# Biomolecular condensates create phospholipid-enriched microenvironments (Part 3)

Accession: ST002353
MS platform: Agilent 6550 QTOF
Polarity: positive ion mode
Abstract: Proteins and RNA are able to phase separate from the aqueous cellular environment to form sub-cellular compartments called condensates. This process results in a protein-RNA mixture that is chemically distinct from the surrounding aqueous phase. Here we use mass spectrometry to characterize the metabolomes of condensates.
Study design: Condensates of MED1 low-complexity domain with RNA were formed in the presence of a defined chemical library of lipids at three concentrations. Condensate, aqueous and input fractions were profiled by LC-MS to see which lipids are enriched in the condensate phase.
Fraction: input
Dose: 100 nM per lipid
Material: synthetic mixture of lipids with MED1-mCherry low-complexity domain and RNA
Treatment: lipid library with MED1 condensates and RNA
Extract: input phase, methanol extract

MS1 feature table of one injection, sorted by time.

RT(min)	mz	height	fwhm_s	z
3.09	89.078	2.6e4	16	-
3.13	177.097	2.6e4	18	-
3.17	263.240	1.8e4	6	-
3.19	170.127	3.0e4	17	-
3.19	901.238	2.3e4	69	-
3.20	220.179	3.8e4	18	-
3.22	190.099	2.8e4	18	-
3.27	213.188	1.9e4	7	-
3.30	177.088	2.4e4	102	-
3.30	238.146	2.0e4	22	-
3.30	241.182	1.9e4	7	-
3.37	931.194	2.0e4	34	-
3.40	834.616	2.8e4	31	-
3.40	232.119	2.1e4	10	-
3.40	186.077	1.9e4	4	-
3.48	948.720	3.5e4	23	1
3.48	209.158	2.3e4	31	-
3.48	213.185	1.9e4	7	-
3.50	149.024	2.2e4	28	-
3.50	241.217	2.1e4	19	-
3.52	170.118	3.2e4	47	-
3.53	89.071	2.5e4	136	-
3.53	291.264	2.1e4	30	-
3.53	321.315	1.9e4	15	-
3.58	236.096	2.3e4	143	-
3.70	262.130	2.2e4	8	-
3.81	306.161	2.0e4	7	-
3.83	127.015	2.4e4	9	-
3.86	328.234	1.8e4	4	-
3.90	878.641	2.0e4	18	-
3.96	992.745	2.9e4	24	-
4.00	247.128	2.1e4	9	-
4.04	295.194	2.4e4	23	-
4.04	901.237	1.9e4	25	-
4.06	557.097	2.3e4	55	-
4.08	227.199	2.1e4	10	-
4.16	353.233	1.8e4	16	-
4.18	149.023	2.0e4	21	-
4.21	291.263	1.9e4	24	-
4.23	321.315	1.9e4	15	-
